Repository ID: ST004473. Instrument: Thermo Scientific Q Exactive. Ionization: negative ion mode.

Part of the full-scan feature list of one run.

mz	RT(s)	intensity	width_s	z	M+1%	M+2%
164.957	1062	3.8e4	16	-	-	-
138.999	1062	3.8e4	11	-	-	-
298.932	1062	2.2e5	19	-	-	-
400.868	1062	2.2e5	7	-	-	-
198.966	1062	1.9e5	12	-	-	-
202.953	1062	9.2e4	10	-	-	-
113.024	1062	7.0e4	6	-	-	-
78.981	1062	5.3e4	3	-	-	-
238.958	1062	5.1e4	6	-	-	-
350.870	1062	4.6e4	13	-	-	-
494.886	1062	4.0e4	15	-	-	-
204.913	1063	1.7e5	9	-	-	-
278.932	1063	1.1e5	13	-	-	-
176.044	1063	8.7e4	19	-	-	-
107.036	1063	8.2e4	6	-	-	-
352.006	1063	7.5e4	17	-	-	-
92.025	1063	6.5e4	10	-	-	-
330.880	1063	6.4e4	10	-	-	-
114.980	1063	5.8e4	23	-	-	-
122.968	1063	5.1e4	15	-	-	-
84.991	1063	4.5e4	10	-	-	-
612.796	1063	4.5e4	9	-	-	-
166.014	1063	4.2e4	6	-	-	-
206.950	1063	1.9e5	11	-	-	-
306.919	1063	1.7e5	11	-	-	-
264.908	1063	1.1e5	16	-	-	-
220.918	1063	4.9e4	8	-	-	-
177.987	1063	4.8e4	4	-	-	-
367.882	1063	4.5e4	10	-	-	-
98.975	1064	2.2e5	8	-	-	-
244.906	1064	1.1e5	10	-	-	-
178.963	1064	9.8e4	20	-	-	-
256.996	1064	7.3e4	26	-	-	-
80.012	1064	6.7e4	18	-	-	-
338.999	1064	5.1e4	9	-	-	-
134.973	1064	3.0e5	12	-	-	-
85.999	1064	2.6e5	7	-	-	-
224.916	1064	1.8e5	18	-	-	-
96.960	1064	1.7e5	10	-	-	-
97.000	1064	1.5e5	4	-	-	-
178.896	1064	5.3e4	14	-	-	-
440.886	1064	5.1e4	8	-	-	-
180.977	1065	6.7e4	16	-	-	-
156.955	1065	4.5e4	4	-	-	-
148.051	1066	4.1e4	7	-	-	-
354.001	1066	3.8e4	17	-	-	-
141.967	1066	7.0e4	3	-	-	-
276.950	1066	5.5e4	19	-	-	-
122.025	1066	4.5e4	65	-	-	-
178.897	1066	4.5e4	5	-	-	-
99.046	1067	7.9e4	10	-	-	-
198.937	1067	7.1e4	16	-	-	-
112.999	1067	3.8e4	3	-	-	-
97.000	1068	2.1e5	4	-	-	-
179.049	1068	5.4e4	20	-	-	-
96.960	1069	1.7e5	5	-	-	-
118.951	1069	1.2e5	35	-	-	-
95.010	1069	9.4e4	12	-	-	-
254.961	1069	8.0e4	19	-	-	-
417.322	1069	4.5e4	33	-	-	-
180.952	1069	5.4e4	23	-	-	-
436.844	1069	3.9e4	12	-	-	-
140.993	1070	5.8e4	4	-	-	-
145.971	1070	5.0e4	20	-	-	-
113.024	1070	6.7e4	7	-	-	-
99.038	1071	1.3e5	2	-	-	-
78.981	1071	7.1e4	2	-	-	-
248.987	1072	6.5e4	8	-	-	-
154.940	1072	4.7e4	13	-	-	-
96.939	1072	2.3e5	8	-	-	-
78.936	1072	7.7e4	20	-	-	-
123.902	1072	3.8e4	23	-	-	-
158.944	1073	7.6e4	18	-	-	-
159.009	1073	6.0e4	17	-	-	-
214.939	1073	7.3e4	22	-	-	-
141.029	1074	7.8e4	5	-	-	-
98.974	1074	1.4e5	3	-	-	-
140.999	1075	7.0e4	10	-	-	-
136.962	1076	7.7e4	24	-	-	-
155.065	1076	5.7e4	5	-	-	-
367.047	1077	4.5e4	36	-	-	-
96.985	1078	7.1e4	27	-	-	-
145.042	1079	9.7e4	3	-	-	-
94.951	1080	1.2e5	8	-	-	-
145.041	1082	1.1e5	4	-	-	-
173.178	1083	7.6e4	6	-	-	-
239.040	1083	1.1e5	17	-	-	-
365.051	1083	8.8e4	58	-	-	-
337.111	1083	6.6e4	17	-	-	-
333.066	1083	4.5e4	16	-	-	-
230.076	1084	2.8e5	16	-	-	-
267.094	1084	1.8e5	19	-	-	-
309.105	1084	1.4e5	15	-	-	-
369.042	1084	4.0e4	23	-	-	-
196.090	1084	3.9e4	20	-	-	-
145.154	1085	2.9e5	3	1	7	-
97.000	1085	2.6e5	5	-	-	-
243.075	1085	1.1e5	23	-	-	-
313.186	1085	9.3e4	16	-	-	-
94.951	1085	9.1e4	6	-	-	-
291.055	1085	5.1e4	17	-	-	-
145.042	1085	1.9e5	2	-	-	-
229.080	1085	1.9e5	19	-	-	-
112.052	1085	1.9e5	17	-	-	-
98.974	1085	1.5e5	13	-	-	-
95.010	1085	1.1e5	7	-	-	-
155.065	1085	1.1e5	9	-	-	-
347.060	1085	9.0e4	21	-	-	-
301.051	1085	4.2e4	15	-	-	-
143.083	1085	4.0e4	18	-	-	-
235.079	1086	8.6e4	20	-	-	-
131.036	1086	5.4e4	2	-	-	-
185.091	1086	3.8e5	18	1	7	-
97.000	1086	2.5e5	12	-	-	-
277.089	1086	1.2e5	17	-	-	-
181.059	1086	4.5e4	16	-	-	-
265.057	1087	4.3e5	22	-	-	-
178.060	1087	3.4e5	21	1	7	-
96.939	1087	2.7e5	4	-	-	-
146.095	1087	1.6e5	20	-	-	-
173.031	1087	1.5e5	12	-	-	-
94.951	1087	1.2e5	9	-	-	-
78.936	1087	9.0e4	18	-	-	-
287.039	1087	3.8e4	17	-	-	-
341.192	1088	8.7e4	16	-	-	-
93.046	1088	8.3e4	24	-	-	-
112.052	1089	1.6e5	4	-	-	-
110.072	1089	4.6e4	24	-	-	-
145.043	1089	2.6e5	4	-	-	-
155.065	1089	1.1e5	5	-	-	-
78.937	1089	8.2e4	12	-	-	-
131.035	1089	6.9e4	7	-	-	-
154.941	1089	4.7e4	11	-	-	-
156.078	1090	3.3e5	23	-	-	-
96.960	1090	2.1e5	21	-	-	-
98.974	1090	1.7e5	12	-	-	-
98.975	1090	5.7e4	7	-	-	-
385.016	1090	5.1e4	35	-	-	-
145.154	1091	2.8e5	7	-	-	-
97.000	1091	2.8e5	7	-	-	-
131.130	1091	5.1e4	21	-	-	-
257.087	1091	4.6e4	19	-	-	-
123.989	1091	4.2e4	51	-	-	-
141.070	1091	4.1e5	8	-	-	-
241.086	1091	1.1e5	26	-	-	-
146.104	1091	4.0e4	22	-	-	-
391.040	1091	3.8e4	22	-	-	-
293.063	1092	2.2e5	25	-	-	-
174.101	1092	1.8e5	21	-	-	-
375.066	1092	5.5e4	24	-	-	-
271.081	1092	2.3e5	25	1	7	-
96.985	1094	6.3e4	4	-	-	-
217.058	1094	5.8e4	25	-	-	-
96.939	1094	2.6e5	2	-	-	-
97.000	1095	2.8e5	11	-	-	-
173.177	1095	1.3e5	5	-	-	-
95.010	1096	1.2e5	5	-	-	-
78.981	1097	9.2e4	11	-	-	-
112.052	1097	1.7e5	43	-	-	-
186.125	1098	4.3e5	19	-	-	-
96.939	1098	2.4e5	4	-	-	-
94.951	1098	1.0e5	12	-	-	-
96.960	1099	1.8e5	14	-	-	-
96.985	1099	6.7e4	5	-	-	-
98.974	1100	1.3e5	2	-	-	-
141.071	1103	2.8e5	9	-	-	-
145.043	1103	8.1e4	4	-	-	-
96.985	1103	6.9e4	8	-	-	-
155.065	1103	6.5e4	2	-	-	-
140.963	1104	3.0e5	7	-	-	-
154.940	1104	5.3e4	33	-	-	-
98.974	1106	1.5e5	6	-	-	-
96.939	1107	2.7e5	10	-	-	-
94.951	1107	1.2e5	14	-	-	-
155.065	1109	6.4e4	23	-	-	-
96.985	1109	7.5e4	3	-	-	-
145.043	1110	8.1e4	3	-	-	-
91.030	1110	9.2e4	22	-	-	-
278.001	1112	1.0e5	49	-	-	-
97.000	1112	2.7e5	8	-	-	-
96.985	1113	5.9e4	2	-	-	-
97.000	1114	2.0e5	4	-	-	-
98.974	1114	1.7e5	6	-	-	-
173.032	1114	4.4e4	10	-	-	-
96.960	1115	1.9e5	4	-	-	-
96.939	1116	2.6e5	4	-	-	-
96.985	1116	6.7e4	7	-	-	-
95.010	1116	1.2e5	16	-	-	-
78.981	1116	9.4e4	24	-	-	-
141.070	1117	2.2e5	8	-	-	-
96.960	1118	1.8e5	3	-	-	-
141.071	1119	1.9e5	7	-	-	-
121.031	1119	6.7e4	21	-	-	-
98.974	1121	1.5e5	3	-	-	-
96.960	1122	1.8e5	7	-	-	-
96.960	1126	1.8e5	4	-	-	-
96.985	1126	6.5e4	13	-	-	-
122.025	1127	4.5e4	7	-	-	-
91.030	1128	1.4e5	16	-	-	-
155.065	1128	4.7e4	6	-	-	-
96.960	1129	2.0e5	4	-	-	-
98.974	1129	1.5e5	26	-	-	-
141.071	1131	1.4e5	6	-	-	-
91.030	1136	1.4e5	9	-	-	-
96.960	1137	2.1e5	4	-	-	-
